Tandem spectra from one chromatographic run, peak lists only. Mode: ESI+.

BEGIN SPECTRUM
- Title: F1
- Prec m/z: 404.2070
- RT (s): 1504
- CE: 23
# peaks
91.905 : 100
97.972 : 97
260.310 : 95
357.366 : 95
END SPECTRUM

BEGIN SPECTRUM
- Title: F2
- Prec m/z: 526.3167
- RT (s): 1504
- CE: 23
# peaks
142.944 : 87
176.014 : 79
197.995 : 100
254.139 : 81
391.663 : 90
410.952 : 90
END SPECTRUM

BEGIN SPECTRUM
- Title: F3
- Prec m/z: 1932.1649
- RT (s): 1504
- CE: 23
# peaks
162.202 : 75
200.110 : 73
204.928 : 72
324.913 : 80
701.158 : 100
840.476 : 83
883.016 : 76
1158.998 : 82
1178.121 : 82
END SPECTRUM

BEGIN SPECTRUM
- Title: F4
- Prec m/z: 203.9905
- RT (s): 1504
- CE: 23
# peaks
105.011 : 16
203.990 : 100
END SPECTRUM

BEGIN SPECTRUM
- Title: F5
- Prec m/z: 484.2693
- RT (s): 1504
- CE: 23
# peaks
54.895 : 27
145.105 : 23
196.812 : 25
365.007 : 31
484.276 : 100
END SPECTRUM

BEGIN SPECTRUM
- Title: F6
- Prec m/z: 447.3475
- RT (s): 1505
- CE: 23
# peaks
63.640 : 60
72.670 : 59
94.453 : 60
96.735 : 56
97.547 : 71
199.002 : 64
201.754 : 61
280.522 : 65
429.147 : 100
END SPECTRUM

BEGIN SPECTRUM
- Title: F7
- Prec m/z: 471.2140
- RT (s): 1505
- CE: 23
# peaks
92.021 : 25
114.137 : 26
353.320 : 29
471.214 : 100
END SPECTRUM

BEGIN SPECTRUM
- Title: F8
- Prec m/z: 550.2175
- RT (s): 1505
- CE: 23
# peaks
70.883 : 71
122.900 : 100
141.014 : 78
163.924 : 91
END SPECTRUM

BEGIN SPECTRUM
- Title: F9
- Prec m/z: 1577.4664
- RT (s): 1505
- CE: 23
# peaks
195.760 : 69
270.534 : 73
282.945 : 63
373.512 : 75
522.480 : 89
774.748 : 100
1353.934 : 85
END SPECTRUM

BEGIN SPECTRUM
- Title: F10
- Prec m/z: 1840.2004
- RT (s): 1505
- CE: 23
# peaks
158.750 : 52
181.104 : 55
194.146 : 52
200.067 : 52
202.089 : 100
223.457 : 53
245.473 : 52
384.111 : 51
411.273 : 59
523.892 : 51
531.660 : 56
766.381 : 72
1132.739 : 50
END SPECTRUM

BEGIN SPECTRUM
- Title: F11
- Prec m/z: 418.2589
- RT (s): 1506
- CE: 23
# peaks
59.002 : 79
87.982 : 91
88.978 : 94
90.926 : 77
99.109 : 79
149.182 : 100
228.937 : 86
355.991 : 81
360.312 : 77
415.392 : 91
END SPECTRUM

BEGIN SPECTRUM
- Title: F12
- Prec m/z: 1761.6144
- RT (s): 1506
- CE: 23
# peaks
191.276 : 65
202.066 : 100
239.586 : 67
351.469 : 62
417.359 : 64
452.528 : 66
555.537 : 67
1178.212 : 60
1179.161 : 78
1367.604 : 74
1501.568 : 88
END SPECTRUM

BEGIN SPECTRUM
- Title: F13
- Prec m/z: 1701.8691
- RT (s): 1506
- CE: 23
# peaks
218.356 : 67
221.159 : 74
252.742 : 74
262.059 : 79
319.364 : 72
373.217 : 78
409.407 : 79
427.836 : 71
433.103 : 89
449.964 : 73
625.152 : 100
645.355 : 80
658.617 : 76
687.328 : 83
995.528 : 81
1598.624 : 81
END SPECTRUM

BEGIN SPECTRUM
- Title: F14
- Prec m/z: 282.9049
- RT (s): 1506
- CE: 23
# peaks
102.053 : 89
163.978 : 100
END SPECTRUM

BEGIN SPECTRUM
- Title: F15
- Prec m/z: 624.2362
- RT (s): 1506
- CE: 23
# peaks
88.978 : 100
128.003 : 65
129.015 : 64
204.814 : 68
264.223 : 82
446.415 : 78
END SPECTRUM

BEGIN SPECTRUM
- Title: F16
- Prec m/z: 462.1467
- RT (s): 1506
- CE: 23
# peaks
100.850 : 77
137.067 : 80
153.909 : 80
180.942 : 76
269.784 : 100
292.822 : 77
314.336 : 88
427.366 : 80
END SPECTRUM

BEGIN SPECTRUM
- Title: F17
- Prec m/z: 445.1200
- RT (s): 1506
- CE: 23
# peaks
53.002 : 32
148.833 : 35
157.874 : 35
175.160 : 37
359.029 : 100
431.252 : 32
END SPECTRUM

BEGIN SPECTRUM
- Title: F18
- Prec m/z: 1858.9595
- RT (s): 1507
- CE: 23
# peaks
174.254 : 78
244.271 : 82
270.798 : 94
316.198 : 86
501.958 : 76
556.343 : 99
627.725 : 83
921.859 : 92
1489.223 : 100
END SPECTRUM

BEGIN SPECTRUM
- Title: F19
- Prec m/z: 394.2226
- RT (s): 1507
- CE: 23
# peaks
62.948 : 98
121.838 : 86
299.371 : 93
300.184 : 96
313.828 : 89
354.423 : 98
368.167 : 100
END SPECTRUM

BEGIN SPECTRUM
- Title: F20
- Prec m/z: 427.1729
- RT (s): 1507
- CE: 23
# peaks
52.082 : 17
74.973 : 16
147.063 : 19
202.066 : 34
304.764 : 16
328.081 : 18
427.174 : 100
END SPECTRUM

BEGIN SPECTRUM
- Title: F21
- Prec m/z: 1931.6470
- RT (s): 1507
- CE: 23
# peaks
202.089 : 100
202.097 : 67
277.263 : 53
292.359 : 53
299.860 : 54
393.420 : 56
592.004 : 80
1594.098 : 66
END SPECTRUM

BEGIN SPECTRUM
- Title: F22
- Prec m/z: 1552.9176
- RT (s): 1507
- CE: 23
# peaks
158.844 : 79
180.778 : 85
194.759 : 91
238.366 : 84
961.219 : 100
1239.956 : 95
1439.442 : 83
END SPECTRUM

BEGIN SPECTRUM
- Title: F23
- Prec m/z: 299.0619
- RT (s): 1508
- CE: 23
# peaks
50.038 : 45
52.944 : 47
157.202 : 43
237.143 : 44
299.062 : 100
END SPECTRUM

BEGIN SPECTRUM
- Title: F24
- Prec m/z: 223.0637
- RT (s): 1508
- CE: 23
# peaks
87.070 : 14
156.822 : 16
202.066 : 28
223.064 : 100
END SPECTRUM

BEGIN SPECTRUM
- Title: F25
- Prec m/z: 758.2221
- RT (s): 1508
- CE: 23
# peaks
80.948 : 6
139.998 : 4
149.045 : 7
167.055 : 12
221.085 : 10
225.044 : 5
239.094 : 22
281.051 : 30
295.102 : 8
299.062 : 100
303.166 : 4
341.018 : 12
355.070 : 36
359.028 : 31
415.037 : 41
429.089 : 63
503.108 : 51
758.223 : 6
END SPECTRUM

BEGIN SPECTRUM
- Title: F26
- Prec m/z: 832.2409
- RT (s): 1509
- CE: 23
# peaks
107.967 : 12
120.836 : 8
203.766 : 8
221.085 : 17
239.095 : 11
281.051 : 14
299.063 : 25
355.070 : 100
359.030 : 17
373.080 : 12
405.116 : 9
415.038 : 22
425.984 : 8
429.089 : 20
528.536 : 8
798.359 : 10
END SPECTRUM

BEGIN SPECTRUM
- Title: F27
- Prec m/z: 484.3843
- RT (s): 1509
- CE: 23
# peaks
59.982 : 88
66.095 : 100
87.954 : 98
88.978 : 85
147.864 : 79
401.430 : 78
END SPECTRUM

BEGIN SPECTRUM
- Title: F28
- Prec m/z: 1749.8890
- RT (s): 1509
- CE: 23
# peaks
153.236 : 99
155.487 : 85
212.789 : 89
233.767 : 86
270.285 : 99
493.906 : 89
565.847 : 87
599.447 : 96
632.671 : 95
636.662 : 97
846.705 : 91
961.111 : 96
1191.178 : 100
1312.531 : 89
END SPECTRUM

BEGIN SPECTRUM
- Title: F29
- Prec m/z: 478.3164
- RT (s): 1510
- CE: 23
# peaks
65.003 : 86
103.863 : 95
111.854 : 99
141.022 : 97
147.029 : 100
347.053 : 90
393.706 : 100
404.118 : 92
440.040 : 93
441.819 : 90
END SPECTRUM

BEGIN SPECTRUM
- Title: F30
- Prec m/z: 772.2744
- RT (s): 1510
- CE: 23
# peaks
107.967 : 96
243.979 : 99
263.037 : 69
347.062 : 100
363.228 : 81
END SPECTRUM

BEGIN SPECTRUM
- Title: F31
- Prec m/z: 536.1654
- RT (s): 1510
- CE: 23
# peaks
136.849 : 22
281.051 : 29
299.061 : 100
374.042 : 23
415.037 : 31
443.304 : 19
489.743 : 21
503.106 : 35
END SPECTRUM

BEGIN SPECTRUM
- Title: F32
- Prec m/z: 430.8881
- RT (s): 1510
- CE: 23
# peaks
67.051 : 43
121.157 : 46
359.029 : 59
361.025 : 100
394.407 : 46
END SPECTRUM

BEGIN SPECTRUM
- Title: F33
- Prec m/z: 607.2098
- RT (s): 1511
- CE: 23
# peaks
71.650 : 89
72.868 : 99
88.978 : 95
110.909 : 84
215.616 : 100
217.561 : 98
229.819 : 81
END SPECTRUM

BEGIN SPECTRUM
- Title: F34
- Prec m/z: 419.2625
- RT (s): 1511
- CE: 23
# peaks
63.061 : 53
125.850 : 51
202.089 : 100
282.905 : 60
296.945 : 57
350.893 : 53
END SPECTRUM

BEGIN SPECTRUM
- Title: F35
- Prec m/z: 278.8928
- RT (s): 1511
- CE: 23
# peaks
84.970 : 84
197.818 : 94
205.223 : 99
209.888 : 100
219.225 : 88
END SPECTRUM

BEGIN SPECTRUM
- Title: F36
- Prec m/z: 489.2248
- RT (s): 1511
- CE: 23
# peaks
196.801 : 6
202.190 : 7
274.012 : 7
296.685 : 7
368.169 : 7
376.223 : 7
380.045 : 6
489.224 : 100
END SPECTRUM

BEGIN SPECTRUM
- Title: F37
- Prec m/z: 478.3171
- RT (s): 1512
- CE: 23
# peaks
58.996 : 99
99.047 : 85
116.120 : 93
192.094 : 92
197.095 : 94
267.877 : 91
284.792 : 100
END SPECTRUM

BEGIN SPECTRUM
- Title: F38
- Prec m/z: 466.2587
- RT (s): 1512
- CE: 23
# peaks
50.067 : 80
136.894 : 82
285.763 : 83
316.239 : 84
355.270 : 80
402.934 : 100
425.941 : 82
END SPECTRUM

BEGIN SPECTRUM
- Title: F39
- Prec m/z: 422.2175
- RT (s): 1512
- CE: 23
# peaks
53.743 : 91
56.565 : 100
73.193 : 91
73.989 : 82
90.621 : 94
97.662 : 85
214.522 : 87
226.230 : 89
332.863 : 98
END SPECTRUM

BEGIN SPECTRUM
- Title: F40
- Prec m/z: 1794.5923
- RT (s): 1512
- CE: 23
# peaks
153.058 : 83
175.862 : 90
179.467 : 80
234.353 : 86
262.871 : 86
273.928 : 84
278.791 : 83
297.395 : 100
343.970 : 92
409.811 : 81
461.951 : 94
494.611 : 95
678.615 : 78
680.844 : 95
702.663 : 91
1228.008 : 88
END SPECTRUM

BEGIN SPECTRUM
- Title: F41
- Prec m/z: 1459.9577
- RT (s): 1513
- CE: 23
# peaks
157.561 : 83
204.245 : 85
277.006 : 97
293.416 : 75
1203.578 : 100
END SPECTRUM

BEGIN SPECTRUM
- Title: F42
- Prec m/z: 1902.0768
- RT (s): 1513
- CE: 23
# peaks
165.978 : 61
189.999 : 59
201.236 : 57
202.066 : 100
217.560 : 78
222.454 : 63
295.229 : 62
565.358 : 57
597.064 : 59
624.825 : 62
657.476 : 66
834.497 : 64
1003.669 : 59
END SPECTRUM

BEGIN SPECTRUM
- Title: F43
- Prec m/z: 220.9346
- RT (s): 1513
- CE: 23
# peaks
55.067 : 23
90.977 : 100
END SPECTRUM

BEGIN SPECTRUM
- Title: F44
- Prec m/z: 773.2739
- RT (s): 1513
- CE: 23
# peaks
81.600 : 68
89.725 : 63
106.440 : 69
304.443 : 82
332.188 : 89
355.904 : 100
358.451 : 66
458.186 : 82
END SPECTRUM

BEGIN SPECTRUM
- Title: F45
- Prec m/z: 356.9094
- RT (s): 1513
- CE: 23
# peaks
51.080 : 61
84.009 : 61
118.939 : 64
121.161 : 79
219.236 : 66
287.008 : 100
END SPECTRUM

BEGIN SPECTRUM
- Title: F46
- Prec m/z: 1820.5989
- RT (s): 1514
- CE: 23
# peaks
155.810 : 91
176.197 : 74
192.603 : 72
204.812 : 72
262.510 : 100
265.404 : 75
527.846 : 72
599.641 : 74
902.678 : 91
928.299 : 84
END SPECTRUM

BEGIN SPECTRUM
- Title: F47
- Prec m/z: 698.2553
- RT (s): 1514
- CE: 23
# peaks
100.140 : 66
167.209 : 57
208.868 : 52
224.873 : 61
239.095 : 87
275.166 : 68
295.102 : 100
314.791 : 53
331.674 : 57
369.119 : 69
549.572 : 62
END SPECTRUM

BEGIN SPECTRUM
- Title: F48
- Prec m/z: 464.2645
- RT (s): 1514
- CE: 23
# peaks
57.502 : 78
61.597 : 82
73.431 : 75
83.410 : 78
90.749 : 79
97.353 : 70
152.283 : 74
184.472 : 88
186.107 : 76
290.730 : 100
END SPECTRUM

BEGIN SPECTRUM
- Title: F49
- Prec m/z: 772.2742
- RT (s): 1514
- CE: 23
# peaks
122.007 : 81
160.203 : 88
251.976 : 98
351.189 : 73
390.265 : 83
420.015 : 98
423.172 : 100
487.067 : 86
576.638 : 76
717.116 : 92
END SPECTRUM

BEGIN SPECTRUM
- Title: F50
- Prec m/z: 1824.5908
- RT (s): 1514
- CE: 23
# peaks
159.916 : 100
176.515 : 86
300.826 : 92
END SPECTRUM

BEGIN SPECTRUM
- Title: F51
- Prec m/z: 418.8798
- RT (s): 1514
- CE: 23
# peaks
53.015 : 55
98.987 : 55
104.933 : 60
155.199 : 50
202.066 : 100
212.940 : 47
221.162 : 55
234.269 : 45
329.771 : 54
399.290 : 49
END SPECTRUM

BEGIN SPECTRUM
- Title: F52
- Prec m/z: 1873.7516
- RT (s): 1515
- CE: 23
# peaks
172.719 : 85
182.329 : 90
203.070 : 72
227.810 : 79
231.366 : 72
235.767 : 72
343.258 : 82
346.456 : 100
366.387 : 78
403.402 : 73
456.281 : 75
547.927 : 71
820.223 : 81
1379.525 : 100
1447.104 : 85
1451.212 : 75
END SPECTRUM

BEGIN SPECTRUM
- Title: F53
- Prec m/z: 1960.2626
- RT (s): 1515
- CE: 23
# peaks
185.918 : 80
189.221 : 100
265.394 : 75
303.874 : 83
854.398 : 83
END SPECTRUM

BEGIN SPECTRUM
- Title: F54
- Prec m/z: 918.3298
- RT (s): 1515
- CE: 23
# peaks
96.065 : 92
160.076 : 88
161.986 : 90
206.110 : 100
229.064 : 95
780.247 : 92
808.960 : 94
813.982 : 99
END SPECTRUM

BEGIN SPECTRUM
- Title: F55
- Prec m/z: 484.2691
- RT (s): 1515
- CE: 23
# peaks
59.936 : 72
60.190 : 54
68.292 : 56
72.397 : 59
72.819 : 64
79.595 : 55
81.615 : 59
83.396 : 52
86.053 : 53
92.656 : 66
105.696 : 62
121.525 : 61
130.400 : 56
484.275 : 100
END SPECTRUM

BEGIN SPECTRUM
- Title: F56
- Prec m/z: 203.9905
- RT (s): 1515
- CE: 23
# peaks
46.999 : 12
88.978 : 15
90.863 : 12
203.990 : 100
END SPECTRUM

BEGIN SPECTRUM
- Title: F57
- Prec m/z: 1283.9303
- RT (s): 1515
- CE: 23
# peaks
138.039 : 100
248.002 : 81
357.181 : 91
428.091 : 90
982.516 : 81
END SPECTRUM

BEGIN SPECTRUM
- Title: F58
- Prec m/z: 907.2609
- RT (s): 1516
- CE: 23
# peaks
149.834 : 75
168.881 : 81
225.991 : 88
541.102 : 82
563.549 : 100
623.458 : 70
END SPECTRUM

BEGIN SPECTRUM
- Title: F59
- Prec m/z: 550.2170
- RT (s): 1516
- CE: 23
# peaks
59.368 : 85
61.606 : 78
64.821 : 79
67.914 : 76
70.395 : 71
72.392 : 70
74.516 : 81
105.787 : 92
109.630 : 71
128.299 : 76
330.552 : 100
END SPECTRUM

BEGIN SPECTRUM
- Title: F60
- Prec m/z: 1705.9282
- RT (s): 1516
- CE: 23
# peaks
161.975 : 95
234.631 : 100
305.350 : 94
498.344 : 97
END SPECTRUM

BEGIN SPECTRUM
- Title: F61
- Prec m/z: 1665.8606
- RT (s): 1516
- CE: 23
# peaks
155.809 : 79
192.826 : 80
212.762 : 85
301.840 : 85
334.755 : 87
568.954 : 100
1549.876 : 97
END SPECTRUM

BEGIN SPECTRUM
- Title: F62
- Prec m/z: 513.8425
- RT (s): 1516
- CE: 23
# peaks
70.061 : 100
99.990 : 90
120.103 : 87
181.952 : 84
236.299 : 88
310.934 : 92
381.306 : 91
END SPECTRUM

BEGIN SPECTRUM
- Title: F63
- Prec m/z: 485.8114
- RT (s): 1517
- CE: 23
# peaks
113.142 : 91
115.849 : 97
158.875 : 89
171.010 : 94
295.132 : 97
385.717 : 100
END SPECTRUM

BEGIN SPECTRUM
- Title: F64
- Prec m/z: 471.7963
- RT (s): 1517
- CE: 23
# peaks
59.964 : 48
80.892 : 48
104.116 : 59
202.066 : 100
225.280 : 54
326.740 : 53
END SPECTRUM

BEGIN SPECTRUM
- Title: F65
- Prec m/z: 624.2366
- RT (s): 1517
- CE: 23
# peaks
108.967 : 54
108.972 : 48
110.072 : 50
128.046 : 46
131.053 : 43
154.928 : 42
202.089 : 100
490.184 : 52
509.307 : 50
END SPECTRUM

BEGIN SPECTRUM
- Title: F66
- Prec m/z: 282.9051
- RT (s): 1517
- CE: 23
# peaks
61.052 : 77
73.024 : 100
73.901 : 76
117.110 : 80
235.917 : 86
246.032 : 79
END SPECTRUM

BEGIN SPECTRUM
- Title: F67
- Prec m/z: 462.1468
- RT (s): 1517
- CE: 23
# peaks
53.627 : 83
58.103 : 77
67.199 : 84
68.434 : 83
113.734 : 91
128.974 : 81
155.273 : 85
169.242 : 100
218.781 : 89
243.629 : 79
END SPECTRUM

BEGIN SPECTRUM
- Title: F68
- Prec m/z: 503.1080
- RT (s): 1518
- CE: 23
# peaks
149.045 : 25
167.055 : 63
219.217 : 22
222.818 : 26
279.131 : 25
281.051 : 38
299.061 : 100
302.800 : 21
389.150 : 24
397.838 : 23
415.037 : 66
458.344 : 25
492.749 : 26
END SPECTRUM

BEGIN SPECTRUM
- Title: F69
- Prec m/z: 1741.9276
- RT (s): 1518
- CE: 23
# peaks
249.684 : 62
502.017 : 65
632.354 : 63
645.451 : 63
729.622 : 64
851.873 : 81
996.475 : 100
996.618 : 72
1566.348 : 85
END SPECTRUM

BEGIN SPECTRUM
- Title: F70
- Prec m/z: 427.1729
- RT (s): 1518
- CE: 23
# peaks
97.044 : 21
154.835 : 24
169.855 : 22
285.914 : 21
401.475 : 24
427.172 : 100
END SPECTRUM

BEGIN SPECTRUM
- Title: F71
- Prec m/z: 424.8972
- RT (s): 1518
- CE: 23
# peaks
139.878 : 100
147.955 : 99
END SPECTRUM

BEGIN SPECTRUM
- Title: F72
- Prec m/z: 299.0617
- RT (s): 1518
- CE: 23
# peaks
70.895 : 75
140.862 : 71
271.897 : 69
299.062 : 100
END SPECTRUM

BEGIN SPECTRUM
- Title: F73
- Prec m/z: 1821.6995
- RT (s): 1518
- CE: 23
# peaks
229.637 : 97
413.854 : 100
433.948 : 91
726.910 : 100
END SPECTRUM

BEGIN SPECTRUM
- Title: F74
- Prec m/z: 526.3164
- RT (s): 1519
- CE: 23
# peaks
62.898 : 96
149.886 : 97
447.517 : 100
467.199 : 92
END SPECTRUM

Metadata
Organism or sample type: Homo sapiens
Mass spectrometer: Thermo Orbitrap Exploris 240
Strain: HFF-hTERT fibroblasts
Treatment: mock infection
Material: cultured fibroblast cells
Time: 72 hours post infection
This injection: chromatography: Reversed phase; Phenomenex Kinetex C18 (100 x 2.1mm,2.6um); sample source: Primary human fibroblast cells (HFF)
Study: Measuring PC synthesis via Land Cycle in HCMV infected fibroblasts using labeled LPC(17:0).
